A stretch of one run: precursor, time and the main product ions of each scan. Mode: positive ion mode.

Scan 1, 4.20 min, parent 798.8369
Product m/z: 410.0477,411.0497,412.0448,413.0458
int: 98,23,100,25

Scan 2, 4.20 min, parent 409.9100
Product m/z: 132.0696,140.9562,148.0717,160.0059,182.9666,196.0288,207.9923,213.0932,217.9865,219.0987,220.0690,235.1005,246.0026,265.0857,311.0894,316.7101,361.1048,407.7147
int: 74,79,75,87,94,74,81,79,75,81,77,87,75,83,85,100,87,89

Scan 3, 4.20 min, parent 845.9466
Product m/z: 410.0484,412.0422,457.1730,458.1765,459.1771
int: 7,6,100,33,10

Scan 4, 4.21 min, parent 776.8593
Product m/z: 110.0182,160.0778,217.0955,235.1038,318.6577,326.1623,328.8853,386.0597,387.0458,388.0643,389.0703,390.0616,390.2986,391.0648,412.0480,457.1767,554.1450,658.7690
int: 11,11,100,18,10,10,11,9,15,84,22,79,13,10,34,13,9,11

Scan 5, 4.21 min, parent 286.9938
Product m/z: 107.0497,123.0427,124.0503,124.0880,127.0474,133.0527,134.0348,135.0450,151.0384,153.0234,169.9687,179.0308,189.1002,219.1075,241.0148,241.0735,246.0807,255.0846
int: 28,70,30,45,28,30,28,100,41,30,29,45,62,32,34,29,35,41

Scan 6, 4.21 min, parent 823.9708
Product m/z: 146.0597,160.0728,173.0836,189.1006,191.1175,217.0972,233.1241,235.1091,388.0612,389.0667,390.0581,391.0700,435.1907,436.1927,439.1653,457.1710,458.1732,459.1851
int: 7,12,8,8,12,39,6,11,37,20,28,10,100,28,9,11,12,9

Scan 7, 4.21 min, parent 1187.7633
Product m/z: 211.0894,364.4065,402.8345,410.0451,411.0496,412.0472,412.2887,426.0119,457.1718,458.1744,460.8798,506.0784,510.0127,536.1249,711.0390,772.6771,792.1849,1046.0098
int: 33,17,17,43,26,36,18,18,100,71,20,18,16,16,18,17,19,20

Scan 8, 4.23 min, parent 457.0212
Product m/z: 189.0991,191.1172,203.0761,211.0825,212.0844,213.1020,219.0692,220.8728,240.1042,241.0859,246.0838,254.1025,255.0751,255.1035,293.1100,332.1229,340.1237,454.6536
int: 27,15,10,100,10,13,12,11,12,11,18,30,10,10,10,11,20,11

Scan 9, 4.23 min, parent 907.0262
Product m/z: 211.0779,249.2442,416.8721,436.1775,457.0254,457.1612,462.3380,472.8908,473.1460,474.1506,475.1465,476.1565,501.0674,536.1618,599.5917,629.0645,812.1111,827.3139
int: 7,9,7,8,7,36,9,7,97,100,15,10,7,7,9,7,8,8

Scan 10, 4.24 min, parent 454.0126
Product m/z: 133.0871,152.8856,174.0249,211.0839,218.0855,231.0956,235.1066,246.0682,254.1051,257.0146,268.3329,310.1143,330.7287,331.1135,340.1279,353.1351,358.6657,435.1906
int: 21,20,22,100,21,21,22,20,45,20,20,20,20,42,22,24,21,29

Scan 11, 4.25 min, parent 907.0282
Product m/z: 142.9525,178.9134,254.0907,309.9391,323.1536,338.8861,454.1070,457.1731,473.1406,474.1489,475.1491,476.1295,525.8474,543.9274,598.7489,612.6401,656.5845,811.0281
int: 16,21,15,15,15,16,22,38,100,38,28,21,17,20,17,15,18,15

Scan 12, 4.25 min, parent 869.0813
Product m/z: 232.1187,240.9191,279.9916,315.2490,317.0680,324.8481,358.9598,424.7108,427.4345,430.9268,435.1908,436.1887,437.2006,439.1735,457.1654,458.1695,459.1784,489.0711
int: 12,10,12,10,11,11,13,12,12,15,100,32,10,10,32,14,13,13

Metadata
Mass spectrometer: maXis
This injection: run type: standard; material: natural product library compound MLS001075745; method: Bruker maXis qTOF, positive ESI, C18 reversed phase LC-MS/MS
Title: NIH Natural Products Library
